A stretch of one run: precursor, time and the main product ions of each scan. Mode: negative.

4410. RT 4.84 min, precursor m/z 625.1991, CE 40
strong (>30%): 59.0126 71.0126 89.0233 101.0233 119.0339 125.0232 179.0553 219.8481 625.2026
medium (5-30%): 221.0692

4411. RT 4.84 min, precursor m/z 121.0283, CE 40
strong (>30%): 121.0284
weak (<5%): 56.9060 62.8588

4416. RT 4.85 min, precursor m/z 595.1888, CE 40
strong (>30%): 59.0130 71.0133 85.0292 89.0240 101.0238 125.0245 179.0576 300.9864 595.1965
medium (5-30%): 113.0236

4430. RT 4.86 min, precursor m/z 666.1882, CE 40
strong (>30%): 134.0249 300.9981
medium (5-30%): 314.7707 548.4174

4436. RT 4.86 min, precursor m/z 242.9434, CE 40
strong (>30%): 146.9602 174.9554
medium (5-30%): 118.9648 175.0624
weak (<5%): 66.9624 83.0218 128.9971 131.0723 154.9957

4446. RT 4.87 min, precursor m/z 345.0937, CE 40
strong (>30%): 111.0189 213.0513 345.0942
medium (5-30%): 137.0249 151.0506 300.9980
weak (<5%): 68.0133 93.0341 195.0412 213.0291

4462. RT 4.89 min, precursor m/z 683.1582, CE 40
strong (>30%): 90.9539 258.3100 300.9762 301.0143 345.0002 519.3090 625.0072

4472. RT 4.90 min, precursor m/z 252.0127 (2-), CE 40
strong (>30%): 96.9589 159.9748 213.6462 241.0019
medium (5-30%): 62.4341 150.8308 153.0199 168.0437 300.9752 357.2826

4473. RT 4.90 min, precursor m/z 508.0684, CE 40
strong (>30%): 214.9491
medium (5-30%): 239.0088 249.0645 300.9770 301.0137 372.0970 405.1310 440.0849

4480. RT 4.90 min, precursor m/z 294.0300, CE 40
strong (>30%): 127.9654 164.0708 173.9711 294.0299
medium (5-30%): 72.0084 147.0440
weak (<5%): 122.0329 161.9492 174.0571 239.1313

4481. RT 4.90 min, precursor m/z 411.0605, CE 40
strong (>30%): 96.9590 411.0598
medium (5-30%): 59.0130 79.9568 95.9520 137.0609 203.0352 241.0058 267.1112 301.0042

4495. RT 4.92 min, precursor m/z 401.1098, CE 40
strong (>30%): 300.9937 401.1108
medium (5-30%): 87.0079 96.9593 113.0244 143.9675 193.0514 261.8249 265.0746 267.0759

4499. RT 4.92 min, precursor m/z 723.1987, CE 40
strong (>30%): 226.0340 300.9689 301.0043 316.1278 338.8069

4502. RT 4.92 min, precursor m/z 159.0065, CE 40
strong (>30%): 102.9876 130.9826
medium (5-30%): 68.9945 70.9983 86.9927 92.9946 114.9875
weak (<5%): 97.0656 139.0017 159.0085

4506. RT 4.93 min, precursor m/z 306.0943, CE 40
strong (>30%): 128.0358 143.0471 144.0460 215.9702 215.9965 301.0044
medium (5-30%): 115.0564 254.0839 272.0914 279.3364

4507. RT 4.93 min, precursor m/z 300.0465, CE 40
strong (>30%): 92.0494 136.0409 148.0412 164.0707 232.0591
medium (5-30%): 147.0456 163.0630 187.9434 215.9563 215.9964

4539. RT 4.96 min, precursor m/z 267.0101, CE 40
strong (>30%): 96.9589 151.0271 215.9221
medium (5-30%): 114.9999 152.0334 163.0024 183.0070 203.0150 247.0956 249.0874

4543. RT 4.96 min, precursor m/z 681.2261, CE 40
strong (>30%): 73.9783 106.0693 246.0244 300.9702 445.1107

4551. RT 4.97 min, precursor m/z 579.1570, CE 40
strong (>30%): 76.9934 85.0294 167.0357 213.2385 235.2594 249.0659 300.9865 417.1104 544.7515

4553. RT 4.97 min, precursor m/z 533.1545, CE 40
strong (>30%): 217.7613 217.7872 300.9833 487.1568
medium (5-30%): 59.0130 162.0565 185.8167 334.7054

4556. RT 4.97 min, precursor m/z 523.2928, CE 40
strong (>30%): 523.2928
medium (5-30%): 70.0954 134.0264 134.0379 145.0307 149.0605 161.8413 257.0842 333.3982 373.2282

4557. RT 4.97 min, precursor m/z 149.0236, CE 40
strong (>30%): 50.1215 53.8117 62.4199 65.0802 68.1431 80.6088 95.4216

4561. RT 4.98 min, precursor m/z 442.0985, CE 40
strong (>30%): 59.0129 122.0247 300.9780 442.0994
medium (5-30%): 73.9119 84.0060 89.0235 127.0015 301.0118

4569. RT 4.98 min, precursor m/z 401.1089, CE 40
strong (>30%): 401.1094
medium (5-30%): 59.0130 113.0240 193.0524 265.0746 267.0763 295.0862 300.9707 301.0124 387.9713

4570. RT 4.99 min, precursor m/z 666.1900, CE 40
strong (>30%): 134.0235 300.9957
medium (5-30%): 76.9460 87.0063 162.0202 327.7834 339.8137 345.9024

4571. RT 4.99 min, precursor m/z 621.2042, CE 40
strong (>30%): 134.0375 160.0170 175.0411 193.0500 300.9715 301.0123 621.2120
medium (5-30%): 65.9432 71.0128

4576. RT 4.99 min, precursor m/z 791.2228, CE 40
strong (>30%): 216.2519 300.9970
medium (5-30%): 448.0518 718.8461

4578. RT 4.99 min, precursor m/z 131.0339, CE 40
strong (>30%): 62.4081 64.4926 68.1721 69.9908 99.7143 112.2797

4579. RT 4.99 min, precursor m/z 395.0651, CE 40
strong (>30%): 96.9589 215.1080 395.0650
medium (5-30%): 79.9564 241.0026 300.9850
weak (<5%): 59.0130 102.9478 138.9704 146.9384

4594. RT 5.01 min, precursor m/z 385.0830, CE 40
strong (>30%): 135.0302 213.9701 385.0795
medium (5-30%): 86.9906 112.9848 120.9966 300.9901
weak (<5%): 59.0130 89.0237 189.0232

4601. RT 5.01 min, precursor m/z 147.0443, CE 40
strong (>30%): 51.1691 81.8683 84.6739 118.9661 133.0712

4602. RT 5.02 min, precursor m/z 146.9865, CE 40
strong (>30%): 62.4055 81.0972 82.6354 87.3045 118.9660

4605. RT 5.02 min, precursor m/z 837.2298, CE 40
strong (>30%): 214.8583
medium (5-30%): 139.0366 300.9714 301.0093 320.9503 409.2090 435.4217 526.0205 681.8031

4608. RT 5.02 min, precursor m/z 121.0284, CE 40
strong (>30%): 121.0283
weak (<5%): 54.0237 58.0109 96.9786

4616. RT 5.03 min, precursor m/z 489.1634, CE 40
strong (>30%): 89.0239 164.0363 165.0563 300.9783 489.1585
medium (5-30%): 59.0129 101.0239 150.0323 161.0457 165.0395

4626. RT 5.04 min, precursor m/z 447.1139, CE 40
strong (>30%): 59.0131 71.0132 89.0239 113.0244 121.0292 146.9614 174.9568 197.0459 300.9889 379.1292

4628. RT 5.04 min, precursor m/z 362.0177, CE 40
strong (>30%): 173.9736 214.9788 294.0297
medium (5-30%): 127.9664 146.0831 147.0450 164.0723 174.9570 215.0216 300.9980

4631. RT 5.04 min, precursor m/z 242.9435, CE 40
strong (>30%): 146.9602 174.9554
medium (5-30%): 118.9652 128.9962
weak (<5%): 175.0028 199.0008 202.9968 218.8996 218.9255 223.0049

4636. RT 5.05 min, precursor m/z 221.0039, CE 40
strong (>30%): 153.0163 213.8764
medium (5-30%): 109.0282 154.9938 221.0076
weak (<5%): 71.0132 92.9953 101.0239 180.9942 201.0011

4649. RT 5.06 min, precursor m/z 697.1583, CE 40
strong (>30%): 216.1915
medium (5-30%): 104.1345 210.9216 216.2166 218.8497 300.9814 395.2599

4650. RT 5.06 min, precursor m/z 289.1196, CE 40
strong (>30%): 153.0162 221.0049 271.1089 289.1238
medium (5-30%): 119.0499 150.0566 174.9565 216.1749 216.2143 259.1107

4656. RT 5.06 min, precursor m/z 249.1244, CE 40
strong (>30%): 112.9845 119.0491 249.1242
medium (5-30%): 228.9959
weak (<5%): 116.9959 145.0112 160.9861 164.9977 180.9748 180.9918

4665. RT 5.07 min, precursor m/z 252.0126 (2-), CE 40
strong (>30%): 96.9589 159.9751 241.0022
medium (5-30%): 153.0186 168.0421 183.0650 184.0610 206.0462 217.3584 252.0165

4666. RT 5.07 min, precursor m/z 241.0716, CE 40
strong (>30%): 178.0261 193.0500 211.0604 213.9909 241.0750
medium (5-30%): 96.9597 130.9915 163.0023 181.0129 196.9848

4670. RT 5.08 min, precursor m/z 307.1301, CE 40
strong (>30%): 59.0130 102.9569 122.0609 135.0455 136.0406 138.0569 150.0570 271.0181 271.1132 289.1241

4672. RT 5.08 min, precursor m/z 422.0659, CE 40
strong (>30%): 88.0400 146.0825 218.1060 240.0876 286.0896 300.9948 308.0763
medium (5-30%): 146.1048 158.0057 238.7320

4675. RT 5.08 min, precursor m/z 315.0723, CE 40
strong (>30%): 108.0205 109.0283 152.0105 153.0184 315.0724
medium (5-30%): 300.9959
weak (<5%): 54.0437 264.0133 290.2653

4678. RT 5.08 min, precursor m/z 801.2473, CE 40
strong (>30%): 160.0174 175.0404 193.0515 300.9897
medium (5-30%): 110.8698 120.8583 121.0468 135.1575 135.9320 203.8029

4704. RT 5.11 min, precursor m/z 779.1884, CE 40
strong (>30%): 111.9499 158.8854 216.2718 253.2510 272.0933 300.9847

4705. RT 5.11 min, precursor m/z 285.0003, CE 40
strong (>30%): 58.9953 101.0062 116.9957 132.9904 137.0022 149.0271 160.9868 180.9930 216.2695 217.1116

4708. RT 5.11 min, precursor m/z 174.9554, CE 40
strong (>30%): 118.9650 146.9601
medium (5-30%): 174.9552
weak (<5%): 102.9701 113.0597 146.9878 160.9758

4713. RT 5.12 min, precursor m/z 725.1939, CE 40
strong (>30%): 91.1174 301.0054 312.0992 313.7227 350.7314 725.2034

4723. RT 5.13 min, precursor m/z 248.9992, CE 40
strong (>30%): 112.9845 119.0491 248.9985
medium (5-30%): 116.9961 128.0355 164.9981 208.9892 213.8472 213.8733 228.9918

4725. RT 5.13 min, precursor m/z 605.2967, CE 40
strong (>30%): 216.7785 300.9822 537.3111
medium (5-30%): 200.8214 237.0482 298.0422 526.9550

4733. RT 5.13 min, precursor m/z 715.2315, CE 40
strong (>30%): 215.9863
medium (5-30%): 170.0024 250.9882 300.9915 381.8504 407.4694

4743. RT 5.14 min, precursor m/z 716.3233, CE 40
strong (>30%): 215.6896
medium (5-30%): 62.3891 62.3924 215.6644 234.6834 263.3188 301.0009

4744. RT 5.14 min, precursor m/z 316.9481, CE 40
strong (>30%): 112.9845 214.8694
medium (5-30%): 96.9597 128.9966 169.0094 180.9746 212.9993 214.8443 300.9829
weak (<5%): 192.9935

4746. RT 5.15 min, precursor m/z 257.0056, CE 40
strong (>30%): 92.9952 104.9956 128.9972 152.9964 189.0782 193.0094 210.9520 217.1975 257.0056
medium (5-30%): 125.0024

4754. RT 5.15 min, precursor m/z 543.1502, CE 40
strong (>30%): 213.7899 213.8166 301.0109
medium (5-30%): 118.0266 161.1258 300.9713 381.9271 415.1125 497.1404 543.1472

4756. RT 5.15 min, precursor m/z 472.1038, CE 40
strong (>30%): 128.0356 143.0469 160.0411 183.9826 216.0182 272.0923
medium (5-30%): 199.0083 300.9975 311.0371 404.1614

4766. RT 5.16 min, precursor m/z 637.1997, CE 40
strong (>30%): 57.0338 84.9411 92.1197 123.8610 300.9700 301.0133 493.1613
medium (5-30%): 203.9572 270.8253 291.3257

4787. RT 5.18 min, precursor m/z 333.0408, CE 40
strong (>30%): 130.0652 287.0351
medium (5-30%): 113.0246 116.0508 127.9670 173.9738 203.0848 213.0346 285.0816
weak (<5%): 300.9793

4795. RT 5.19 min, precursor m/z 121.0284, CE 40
strong (>30%): 121.0284
medium (5-30%): 62.3857
weak (<5%): 62.3888 89.8348

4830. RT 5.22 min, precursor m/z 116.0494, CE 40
strong (>30%): 116.0494
medium (5-30%): 50.0694 97.9492

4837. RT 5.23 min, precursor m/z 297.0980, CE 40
strong (>30%): 166.0263 181.0500 297.0987
medium (5-30%): 151.0022 163.0392 178.0631 192.9913 212.9980 216.0279 229.1559

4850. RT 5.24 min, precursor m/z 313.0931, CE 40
strong (>30%): 59.0126 71.0126 73.0283 85.0283 101.0232 113.0232 161.0446 269.1031 313.0934
medium (5-30%): 159.0290

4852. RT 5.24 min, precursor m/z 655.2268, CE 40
strong (>30%): 203.0820 215.1156 225.0643 429.1531 451.1386
medium (5-30%): 116.0506 130.0667 142.0670 215.0895 300.9753

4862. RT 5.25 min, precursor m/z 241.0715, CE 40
strong (>30%): 130.9917 137.0009 154.9917 157.0082 196.9837 211.0609 220.9840 241.0745
medium (5-30%): 59.0126 123.0440

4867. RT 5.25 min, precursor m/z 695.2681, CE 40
strong (>30%): 116.0505 203.0818
medium (5-30%): 114.9101 142.0666 214.2601 301.0014 349.2272 469.1063 528.2413 656.3069

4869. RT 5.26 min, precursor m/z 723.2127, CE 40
strong (>30%): 220.8455 225.0663
medium (5-30%): 51.9093 59.0130 118.1504 181.1823 196.1463 203.0840 215.9431 300.9938

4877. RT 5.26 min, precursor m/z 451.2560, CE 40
strong (>30%): 225.0642
medium (5-30%): 130.0652 421.2451
weak (<5%): 129.0574 157.0772 226.0683 227.1508 300.9742 309.1955 407.1423

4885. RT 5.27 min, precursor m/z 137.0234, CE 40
strong (>30%): 137.0237
medium (5-30%): 54.0299 59.0410 102.1166

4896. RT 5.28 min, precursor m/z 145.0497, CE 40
strong (>30%): 51.0711 62.4456 64.9124 78.3661 85.3140 96.1679 110.6687

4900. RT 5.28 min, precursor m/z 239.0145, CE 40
strong (>30%): 135.0053 150.0314 155.0135 171.0656 175.0201 209.0459 239.0176
medium (5-30%): 114.9987 171.0125 219.0103

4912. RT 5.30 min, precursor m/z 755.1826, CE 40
strong (>30%): 67.0893 103.8782 300.9721 345.6534 425.0894 428.7421 545.1387 563.1462

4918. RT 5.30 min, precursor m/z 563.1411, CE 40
strong (>30%): 563.1408
medium (5-30%): 297.0765 353.0668 383.0774 443.0986
weak (<5%): 218.8693 296.0692 325.0720 365.0652 473.1113

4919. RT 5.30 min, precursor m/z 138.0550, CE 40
strong (>30%): 69.0385 76.0743 123.0325 138.0563

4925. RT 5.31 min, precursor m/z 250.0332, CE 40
strong (>30%): 138.0551
medium (5-30%): 123.0316 204.0271
weak (<5%): 136.0403 163.0372 178.0596 182.0479 206.0466 217.0887 217.1361

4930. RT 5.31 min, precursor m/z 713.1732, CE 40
strong (>30%): 425.0867 545.1301
medium (5-30%): 70.0328 301.0030 474.2511 593.6844

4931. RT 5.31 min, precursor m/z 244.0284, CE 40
strong (>30%): 95.9749 164.0709 244.0285
medium (5-30%): 72.0079 79.9563 80.9640 118.0650 147.0442
weak (<5%): 64.9693 226.0179

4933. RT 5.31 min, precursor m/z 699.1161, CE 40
strong (>30%): 218.7769 300.9959 353.0701 466.8006 555.0048 563.1470 592.8004

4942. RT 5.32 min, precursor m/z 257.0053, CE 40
strong (>30%): 128.9959 152.9979 173.0033 193.0089 213.0164 257.0057
medium (5-30%): 102.9991 104.9946 125.0023 132.9897

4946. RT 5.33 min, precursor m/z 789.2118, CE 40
strong (>30%): 283.7904 301.0044 563.1490 599.1463 683.0414

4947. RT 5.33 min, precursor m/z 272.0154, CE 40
strong (>30%): 192.0658 204.0273 204.0855
medium (5-30%): 116.0506 117.0528 136.0393 137.0491 168.9825 203.0851 226.0673

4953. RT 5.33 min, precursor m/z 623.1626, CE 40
strong (>30%): 623.1630
medium (5-30%): 269.0457 297.0415 298.0510 312.0312 327.0505 341.0672 353.0701 490.5071 563.1491

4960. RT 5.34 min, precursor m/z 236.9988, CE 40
strong (>30%): 132.9897 152.9960 173.0028 236.9987
medium (5-30%): 104.9946 120.9908 128.9965 142.9929 170.9882 216.9934

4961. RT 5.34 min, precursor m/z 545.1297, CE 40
strong (>30%): 425.0880 545.1298
medium (5-30%): 117.0334 300.9954 307.0620 335.0564 365.0655
weak (<5%): 173.0257 305.0454 455.0960

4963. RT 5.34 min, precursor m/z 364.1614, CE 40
strong (>30%): 184.0972 364.1614
medium (5-30%): 59.0126 71.0126 89.0232 116.0706 140.1069 300.9990
weak (<5%): 101.0241 113.0244

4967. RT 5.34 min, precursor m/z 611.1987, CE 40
strong (>30%): 149.0237 175.0045 177.0201 190.0291 205.0519 233.0528 265.0753 300.9980 593.1938 611.1973

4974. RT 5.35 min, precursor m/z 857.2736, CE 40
strong (>30%): 213.9842
medium (5-30%): 149.0249 155.8087 175.0045 177.0186 190.0284 205.0518 223.0634 301.0003 844.4592

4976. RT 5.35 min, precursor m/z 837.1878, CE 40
strong (>30%): 207.7760 300.9719 301.0046 333.3084 398.3863 504.0323 575.2508 670.1724

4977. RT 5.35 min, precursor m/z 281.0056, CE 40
strong (>30%): 96.9589 193.0501 281.0062
medium (5-30%): 128.9949 134.0363 157.0114 176.9984 178.0266 197.0049 215.9851

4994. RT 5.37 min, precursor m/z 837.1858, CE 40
strong (>30%): 217.1430 217.1687 300.9893
medium (5-30%): 79.0429 159.0010 435.1471 450.3227 530.8761 833.2292

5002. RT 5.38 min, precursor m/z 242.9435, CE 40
strong (>30%): 128.9958 146.9603 174.9555
medium (5-30%): 118.9652 182.9893 194.9896 198.9993 202.9951 222.9843 223.0022

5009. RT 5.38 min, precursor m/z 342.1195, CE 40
strong (>30%): 108.0444 180.0660 342.1197
medium (5-30%): 59.0126 71.0127 89.0233 118.0287 143.0341 162.0554 300.9998

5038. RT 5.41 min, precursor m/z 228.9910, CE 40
strong (>30%): 92.9945 208.9869 228.9945
medium (5-30%): 140.9946 142.9916 160.9866 180.9923 188.9990 209.0054 210.9549

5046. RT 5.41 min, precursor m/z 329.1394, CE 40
strong (>30%): 160.0520 175.0756 329.1410
medium (5-30%): 150.0321 159.0446 161.0600 163.0398 177.0551 178.0624 204.9920

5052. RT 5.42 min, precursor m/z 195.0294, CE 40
strong (>30%): 130.9915 136.0155 195.0288
medium (5-30%): 150.0313 151.0391 165.0549 175.0003 180.0058 180.0426
weak (<5%): 166.9918

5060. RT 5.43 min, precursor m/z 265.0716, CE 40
strong (>30%): 96.9588 115.0388 162.0311 177.0545 179.0316 193.0500 197.0437 204.9908 216.9891 265.0750

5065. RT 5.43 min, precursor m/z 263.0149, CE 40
strong (>30%): 194.9873 222.9840 242.9905 263.0187
medium (5-30%): 128.9947 159.0048 166.9923 202.9964 223.0041 243.0146

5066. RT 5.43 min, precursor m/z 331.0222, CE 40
strong (>30%): 99.0439 143.0116 163.0184 178.9942 182.9888 187.0022 207.0090 247.0247 285.0800 300.1042

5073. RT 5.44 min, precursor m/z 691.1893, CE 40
strong (>30%): 229.0165 243.0316 300.9933 323.0974 367.0883 545.0331 647.2029
medium (5-30%): 135.9838 228.0075 428.3388

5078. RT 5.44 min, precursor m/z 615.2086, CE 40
strong (>30%): 134.0373 150.0330 165.0563 178.0276 181.0521 193.0503 300.9819 615.2088
medium (5-30%): 166.0271 334.0075

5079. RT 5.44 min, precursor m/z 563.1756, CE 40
strong (>30%): 297.0769 353.0670 383.0765
medium (5-30%): 295.0604 325.0723 365.0669 401.1239 413.0886 443.0983 473.1072

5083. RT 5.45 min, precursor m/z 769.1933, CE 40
strong (>30%): 213.9969 284.0325 299.0553 425.0885 545.1280
medium (5-30%): 117.0345 213.9716 300.9793 311.7201 763.0074

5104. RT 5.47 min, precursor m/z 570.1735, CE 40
strong (>30%): 108.0455 138.0553 192.0661 215.1664 215.1904 301.0023 355.0959 366.1241 387.1263 570.1769

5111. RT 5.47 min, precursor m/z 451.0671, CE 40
strong (>30%): 274.0122 289.0354 451.0663
medium (5-30%): 131.0719 245.0126 288.0309 301.0000 315.1086 344.0216 383.0943

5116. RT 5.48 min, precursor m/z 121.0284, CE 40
strong (>30%): 121.0284
medium (5-30%): 62.4471
weak (<5%): 58.1651 103.9399 116.1516

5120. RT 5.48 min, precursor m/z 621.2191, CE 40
strong (>30%): 159.0569 166.0267 181.0517 300.9826 301.0178 417.1623
medium (5-30%): 87.9144 95.8574 128.8680 137.9252

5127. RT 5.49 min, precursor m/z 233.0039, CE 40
strong (>30%): 212.9977 233.0069
medium (5-30%): 116.9945 144.9898 164.9964 166.9916 172.9851 192.9915 204.9892 217.8643

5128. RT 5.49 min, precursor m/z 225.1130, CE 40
strong (>30%): 59.0126 92.9946 128.9954 204.9935 225.1160
medium (5-30%): 140.9957 156.9898 176.9985 180.0420 210.0532

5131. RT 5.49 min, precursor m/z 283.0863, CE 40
strong (>30%): 96.9590 283.0864
medium (5-30%): 109.0155 159.0060 179.0140 194.9897 203.1284 222.9812 242.9918 262.9932

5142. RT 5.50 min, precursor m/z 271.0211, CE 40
strong (>30%): 116.9946 128.9961 147.0052 167.0135 182.9888 203.0820 207.0274 214.1806 214.2069 227.0600

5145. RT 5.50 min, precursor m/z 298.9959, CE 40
strong (>30%): 120.9963 151.0186 154.9957 166.9923 175.0008 194.9892 195.0094 197.0024 214.9958 278.9942

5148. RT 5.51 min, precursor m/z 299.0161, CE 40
strong (>30%): 116.9946 120.9959 151.0165 154.9939 166.9921 175.0005 194.9893 195.0092 214.9957 284.0373

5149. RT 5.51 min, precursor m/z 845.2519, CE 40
strong (>30%): 190.0264 205.0505 214.1980
medium (5-30%): 91.0736 149.0248 175.0045 214.1737 300.9693 301.0106 458.3982

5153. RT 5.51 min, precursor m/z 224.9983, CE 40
strong (>30%): 59.0126 208.9759
medium (5-30%): 92.9946 128.9954 140.9955 153.0912 156.9902 176.9964 204.9931 209.9989

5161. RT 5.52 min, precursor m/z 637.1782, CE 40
strong (>30%): 329.0667
medium (5-30%): 271.0253 299.0199 314.0439
weak (<5%): 243.0322 285.0424 301.1643 313.0388 329.0255 411.2972

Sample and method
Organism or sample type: Triticum aestivum
Mass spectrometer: Thermo Q Exactive HF-X Orbitrap
Sample: method: negative polarity, C18; material: grain; strain: Zhengmai 7698; extract: 80% methanol; cultivar: ZM7698; chromatography: Reversed phase; Thermo Hypersil GOLD C18 (100 x 2.1mm, 1.9um)
Project: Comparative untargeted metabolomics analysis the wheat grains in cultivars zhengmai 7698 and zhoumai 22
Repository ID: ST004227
